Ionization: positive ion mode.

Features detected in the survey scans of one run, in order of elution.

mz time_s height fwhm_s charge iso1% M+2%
771.824 293 3.8e1 5 - - -
414.045 293 1.9e1 4 - - -
870.053 293 1.6e1 3 - - -
779.660 293 1.5e1 4 - - -
626.246 294 3.1e1 6 - - -
649.049 294 3.0e1 5 - - -
779.118 294 2.8e1 3 - - -
625.133 294 5.4e1 4 - - -
607.111 294 2.1e1 4 - - -
657.155 295 7.3e1 4 - - -
677.129 295 4.9e1 4 - - -
386.117 295 3.1e1 4 - - -
463.095 295 5.6e1 3 - - -
130.011 295 1.4e1 6 - - -
225.069 296 5.9e1 3 - - -
389.120 296 3.9e1 3 - - -
321.044 297 3.9e1 2 - - -
579.131 297 8.1e1 3 1 27 -
678.179 297 2.5e1 3 - - -
581.117 298 7.6e1 5 - - -
495.099 298 5.7e1 4 - - -
331.144 298 5.2e1 4 - - -
401.134 298 3.9e1 3 - - -
182.189 299 6.8e1 3 - - -
130.968 299 5.4e1 12 - - -
186.958 299 3.6e1 12 - - -
804.174 299 1.5e1 3 - - -
624.234 300 6.2e1 9 - - -
438.078 301 7.8e1 3 - - -
741.134 301 4.6e1 3 - - -
638.818 302 1.6e1 2 - - -
493.108 303 4.5e1 3 - - -
534.180 303 3.0e1 5 1 50 -
561.128 303 2.5e1 3 - - -
655.140 303 6.7e1 4 - - -
111.992 303 1.6e1 6 - - -
110.022 303 1.4e1 21 - - -
111.987 306 1.5e1 12 - - -
127.046 306 1.9e1 3 - - -
448.172 307 2.3e1 4 - - -
539.221 307 1.8e1 6 - - -
177.054 307 2.5e1 5 - - -
113.969 308 5.9e1 48 - - -
351.057 308 3.3e1 4 - - -
177.059 308 1.9e1 5 - - -
552.220 308 6.7e1 3 - - -
393.179 308 4.2e1 4 - - -
186.954 308 3.2e1 18 - - -
787.142 309 6.2e1 4 - - -
655.149 310 5.1e1 3 - - -
824.075 310 3.2e1 4 - - -
588.284 311 7.6e1 4 - - -
130.009 311 1.8e1 3 - - -
336.173 311 2.1e1 3 - - -
111.990 311 2.0e1 4 - - -
130.972 312 4.6e1 12 - - -
315.214 313 2.8e1 4 - - -
550.201 313 2.5e1 8 - - -
786.661 313 1.7e1 4 - - -
130.970 313 4.8e1 3 - - -
111.021 313 3.4e1 7 - - -
416.245 313 2.3e1 3 - - -
209.151 314 6.8e1 2 - - -
802.184 314 2.1e1 5 - - -
757.131 314 1.6e1 5 - - -
263.964 314 4.7e1 3 - - -
743.181 314 3.3e1 4 - - -
105.038 315 4.9e1 3 - - -
401.135 315 4.5e1 5 - - -
141.962 315 3.8e1 16 - - -
123.048 315 3.5e1 3 - - -
875.119 315 2.0e1 4 - - -
113.966 316 5.1e1 3 - - -
149.032 316 4.6e1 4 - - -
857.120 316 3.4e1 4 - - -
112.018 316 1.8e1 4 - - -
428.196 317 2.0e1 3 - - -
588.038 317 7.3e1 5 - - -
831.109 317 2.9e1 5 - - -
1023.125 317 1.5e1 3 - - -
741.153 318 2.9e1 3 - - -
757.139 318 6.3e1 4 - - -
509.099 318 2.7e1 6 - - -
605.039 318 1.4e1 3 - - -
525.097 319 6.2e1 4 - - -
469.017 319 4.6e1 7 - - -
633.040 319 2.8e1 4 - - -
565.124 319 2.1e1 4 - - -
128.958 319 4.2e1 4 - - -
130.011 319 1.4e1 8 - - -
507.086 320 6.5e1 3 - - -
351.053 320 6.4e1 3 - - -
584.338 320 4.3e1 2 - - -
846.162 320 3.3e1 4 - - -
799.103 321 2.7e1 4 - - -
149.133 321 5.1e1 3 - - -
137.101 321 4.5e1 2 - - -
127.044 321 1.4e1 3 - - -
195.136 322 6.9e1 3 - - -
993.202 322 3.8e1 3 - - -
141.965 322 3.7e1 9 - - -
113.968 323 5.7e1 15 - - -
141.959 323 3.5e1 14 - - -
112.018 323 1.7e1 5 - - -
110.021 323 1.5e1 3 - - -
169.976 323 1.4e1 5 - - -
185.109 324 1.4e1 4 - - -
520.191 325 5.5e1 6 - - -
521.202 326 1.7e1 3 - - -
741.146 327 5.0e1 4 - - -
115.969 327 1.4e1 12 - - -
685.122 328 2.4e1 4 - - -
509.116 329 3.5e1 7 - - -
186.955 329 3.4e1 4 - - -
110.022 329 1.9e1 10 - - -
742.149 329 2.8e1 5 - - -
743.194 329 2.2e1 3 - - -
829.140 330 3.0e1 4 - - -
112.022 330 1.7e1 7 - - -
401.138 331 1.9e1 6 - - -
751.181 331 1.5e1 4 - - -
711.136 332 4.7e1 6 - - -
772.173 332 3.3e1 5 - - -
765.124 332 1.9e1 4 - - -
714.154 333 4.9e1 4 - - -
727.114 333 1.4e1 4 - - -
742.189 333 3.5e1 4 - - -
835.201 334 7.3e1 3 - - -
715.138 334 7.1e1 3 - - -
557.129 334 5.4e1 3 - - -
141.963 334 4.2e1 7 - - -
713.193 334 2.2e1 5 - - -
317.235 334 3.7e1 2 - - -
186.954 334 2.8e1 4 - - -
595.258 335 5.8e1 3 - - -
451.224 335 2.1e1 2 - - -
115.973 335 1.6e1 13 - - -
433.217 335 4.8e1 3 - - -
102.019 335 1.8e1 15 - - -
890.515 336 1.6e1 6 - - -
736.247 337 1.6e1 2 - - -
890.263 337 2.4e1 4 2 116 -
110.025 337 1.6e1 5 - - -
741.172 338 4.9e1 7 - - -
130.970 338 6.2e1 43 - - -
186.957 338 3.2e1 6 - - -
130.013 338 2.0e1 15 - - -
772.177 339 4.7e1 4 - - -
766.241 340 4.7e1 2 - - -
437.137 340 5.6e1 3 - - -
112.020 340 2.2e1 13 - - -
493.105 342 6.5e1 9 - - -
711.141 342 4.1e1 4 - - -
491.092 343 2.2e1 3 - - -
102.020 343 1.7e1 3 - - -
773.192 344 8.1e1 5 - - -
114.973 345 1.4e1 6 - - -
330.056 347 5.5e1 5 - - -
429.981 347 2.5e1 4 - - -
635.238 348 7.4e1 4 - - -
873.667 348 2.0e1 4 - - -
111.992 348 1.4e1 4 - - -
595.257 348 6.0e1 2 - - -
1571.750 348 4.9e1 4 - - -
158.003 349 3.1e1 5 - - -
128.954 350 4.6e1 14 - - -
468.211 350 3.5e1 3 - - -
177.053 350 1.6e1 5 - - -
360.146 350 1.8e1 3 - - -
719.158 351 3.3e1 4 - - -
111.987 351 1.4e1 3 - - -
113.968 352 6.7e1 71 - - -
1505.061 352 3.4e1 3 - - -
227.019 352 3.1e1 3 - - -
139.039 354 7.1e1 5 - - -
121.034 354 4.1e1 3 - - -
789.271 354 4.5e1 3 - - -
515.217 355 3.7e1 3 - - -
115.970 355 1.7e1 4 - - -
110.020 355 1.4e1 6 - - -
983.102 355 2.0e1 4 - - -
102.020 355 1.5e1 5 - - -
527.119 356 4.5e1 2 - - -
141.966 357 3.3e1 6 - - -
761.168 357 1.6e1 4 - - -
367.091 357 5.5e1 3 - - -
687.140 358 5.7e1 3 - - -
145.935 358 1.4e1 3 - - -
745.145 359 4.5e1 3 - - -
741.134 359 4.5e1 5 - - -
186.956 359 3.7e1 8 - - -
1311.458 359 1.4e1 4 - - -
367.079 361 2.7e1 4 - - -
631.124 363 8.1e1 3 - - -
102.018 365 1.7e1 9 - - -
527.118 365 6.2e1 4 - - -
130.011 365 1.6e1 10 - - -
128.956 366 5.1e1 13 - - -
690.167 366 4.9e1 6 - - -
186.954 366 3.4e1 14 - - -
589.151 366 2.2e1 3 - - -
493.105 366 2.0e1 4 - - -
393.061 367 2.9e1 3 - - -
115.968 367 1.6e1 5 - - -
629.092 368 5.4e1 3 - - -
111.986 368 1.6e1 3 - - -
509.115 368 1.4e1 5 - - -
139.988 369 1.4e1 4 - - -
111.023 370 5.4e1 76 - - -
130.969 370 6.3e1 22 - - -
130.971 371 6.1e1 18 - - -
130.010 372 1.8e1 9 - - -
111.989 374 2.1e1 11 - - -
115.080 374 1.6e1 3 - - -
102.022 374 1.5e1 9 - - -
473.210 376 2.9e1 2 - - -
690.165 377 3.2e1 3 - - -
112.019 377 2.5e1 10 - - -
331.062 377 2.6e1 5 - - -
161.134 379 7.5e1 3 - - -
437.261 379 2.2e1 3 - - -
714.236 380 6.9e1 3 - - -
643.325 380 4.5e1 3 - - -
895.194 380 2.3e1 3 - - -
457.090 381 5.3e1 2 - - -
475.101 381 3.5e1 3 - - -
130.010 381 2.0e1 4 - - -
110.021 382 1.6e1 4 - - -
880.080 384 1.8e1 4 - - -
1539.333 384 6.4e1 2 - - -
806.640 384 5.9e1 3 - - -
177.054 384 4.6e1 4 - - -
418.057 384 2.7e1 4 - - -
1611.246 384 1.6e1 3 - - -
547.253 385 8.1e1 3 - - -
255.205 385 5.3e1 3 - - -
281.215 385 4.8e1 4 - - -
811.221 385 3.7e1 3 - - -
600.299 385 3.1e1 4 - - -
965.221 385 2.9e1 2 - - -
979.201 385 1.9e1 6 - - -
834.105 385 1.9e1 3 - - -
102.017 385 1.5e1 4 - - -
555.115 385 1.7e1 4 - - -
809.150 386 1.8e1 4 - - -
100.513 386 1.6e1 10 - - -
141.961 387 4.3e1 24 - - -
130.014 389 1.9e1 13 - - -
112.969 389 1.6e1 4 - - -
158.005 391 3.8e1 31 - - -
805.281 392 3.2e1 5 - - -
111.992 393 1.5e1 5 - - -
779.186 393 2.3e1 4 - - -
158.009 394 3.2e1 4 - - -
130.971 394 6.6e1 42 - - -
128.955 394 5.3e1 23 - - -
171.997 394 1.6e1 6 - - -
102.021 395 1.9e1 4 - - -
115.969 395 1.9e1 14 - - -
769.297 397 2.3e1 4 - - -
169.978 397 1.5e1 8 - - -
567.279 398 5.2e1 2 - - -
130.010 399 1.7e1 4 - - -
471.198 400 1.6e1 4 - - -
111.987 402 1.9e1 19 - - -
141.966 403 4.1e1 8 - - -
515.122 403 2.0e1 3 - - -
159.962 403 1.5e1 3 - - -
515.135 403 2.8e1 3 - - -
110.020 403 2.0e1 7 - - -
154.989 405 2.4e1 2 - - -
130.968 406 6.2e1 9 - - -
112.961 406 1.4e1 4 - - -
115.972 408 1.8e1 7 - - -
130.008 408 1.8e1 5 - - -
128.953 409 4.9e1 5 - - -
141.961 410 4.1e1 11 - - -
102.020 410 1.7e1 13 - - -
111.023 413 6.4e1 31 - - -
112.020 414 2.9e1 29 - - -
186.954 414 3.8e1 14 - - -
154.990 415 1.9e1 15 - - -
159.969 415 1.6e1 5 - - -
171.995 416 2.2e1 2 - - -
115.972 416 1.6e1 7 - - -
415.136 416 2.3e1 4 - - -
130.009 416 2.1e1 12 - - -
143.963 417 1.4e1 3 - - -
158.004 418 3.9e1 20 - - -
356.073 418 1.8e1 3 - - -
112.019 418 2.8e1 13 - - -
563.245 418 2.0e1 5 - - -
115.969 419 1.7e1 3 - - -
616.249 420 2.2e1 5 - - -
113.969 421 6.3e1 20 - - -
558.136 421 2.1e1 3 - - -
111.989 421 2.3e1 6 - - -
110.024 422 2.0e1 6 - - -
100.513 423 1.5e1 8 - - -
330.063 425 4.3e1 4 - - -
141.964 425 3.1e1 6 - - -
601.278 425 2.2e1 4 - - -
549.100 426 5.4e1 3 - - -
169.976 427 1.8e1 3 - - -
159.119 429 8.0e1 4 - - -
235.161 429 6.2e1 5 1 28 -
360.260 429 5.2e1 4 - - -
695.359 429 4.9e1 4 - - -
239.173 429 3.8e1 2 - - -
594.237 429 3.8e1 3 - - -
382.122 429 1.8e1 5 - - -
346.240 430 7.5e1 4 - - -
196.140 430 7.4e1 3 - - -
1092.429 430 6.0e1 3 - - -
133.103 430 5.6e1 3 - - -
135.119 430 5.4e1 4 - - -
424.138 430 2.7e1 4 - - -
719.325 430 2.4e1 2 - - -
368.173 430 1.6e1 2 - - -
107.090 430 2.8e1 4 - - -
732.296 430 2.8e1 4 - - -
366.124 430 1.5e1 5 - - -
374.275 431 5.0e1 4 1 27 -
179.142 431 2.0e1 2 - - -
498.112 432 3.2e1 4 - - -
297.206 433 4.9e1 3 - - -
676.182 433 1.8e1 4 - - -
115.969 433 1.5e1 5 - - -
315.214 433 3.5e1 3 - - -
130.012 433 1.8e1 6 - - -
661.241 434 4.6e1 3 - - -
112.019 436 3.1e1 9 - - -
159.966 437 1.4e1 8 - - -
141.962 437 4.4e1 9 - - -
331.067 437 3.2e1 3 - - -
659.092 438 5.9e1 5 - - -
549.103 438 3.1e1 2 - - -
110.023 438 2.2e1 13 - - -
115.973 438 1.6e1 6 - - -
115.967 439 1.8e1 5 - - -
158.002 439 3.4e1 5 - - -
102.020 439 1.9e1 13 - - -
143.963 440 1.4e1 3 - - -
186.954 441 4.5e1 7 - - -
171.992 441 1.5e1 7 - - -
226.171 443 3.9e1 5 - - -
401.158 444 6.6e1 3 - - -
432.081 444 2.8e1 4 - - -
127.041 445 2.7e1 3 - - -
115.969 446 1.7e1 5 - - -
527.118 447 1.6e1 3 - - -
100.514 447 1.5e1 6 - - -
599.143 448 3.2e1 4 - - -
169.980 448 1.6e1 3 - - -
102.017 448 1.6e1 5 - - -
110.024 449 2.0e1 12 - - -
821.125 449 1.9e1 3 - - -
141.963 450 4.2e1 10 - - -
158.004 450 3.5e1 5 - - -
323.069 451 7.4e1 4 1 35 -
211.128 452 2.8e1 3 - - -
294.119 452 2.6e1 5 - - -
279.080 452 1.7e1 4 - - -
112.020 453 3.2e1 14 - - -
525.102 454 2.4e1 5 - - -
139.995 454 1.6e1 8 - - -
267.061 455 5.7e1 4 - - -
885.152 455 1.7e1 3 - - -
362.269 455 4.5e1 6 - - -
214.153 455 2.9e1 3 - - -
125.097 455 2.1e1 4 - - -
133.103 456 6.8e1 4 - - -
135.119 456 6.5e1 4 - - -
596.264 456 5.4e1 3 - - -
851.491 456 5.3e1 3 - - -
151.113 456 4.8e1 5 - - -
1045.555 456 4.6e1 3 - - -
171.103 456 4.5e1 4 - - -
426.147 456 4.3e1 4 - - -
661.442 456 3.7e1 2 - - -
111.084 456 2.4e1 3 - - -
768.263 456 1.9e1 4 - - -
117.074 456 1.8e1 4 - - -
1098.453 456 7.3e1 4 - - -
301.241 456 7.1e1 4 - - -
167.143 456 6.9e1 3 - - -
882.396 456 4.7e1 4 - - -
259.200 456 4.5e1 4 - - -
389.143 456 4.4e1 6 - - -
1068.502 456 3.6e1 4 - - -
349.252 456 2.1e1 4 - - -
123.120 456 1.4e1 3 - - -
257.220 457 6.6e1 4 - - -
376.286 457 5.1e1 6 - - -
386.156 457 3.9e1 4 - - -
384.145 457 1.9e1 5 - - -
115.969 457 1.5e1 7 - - -
269.169 458 5.3e1 4 - - -
186.959 459 2.9e1 8 - - -
135.117 461 6.7e1 4 - - -
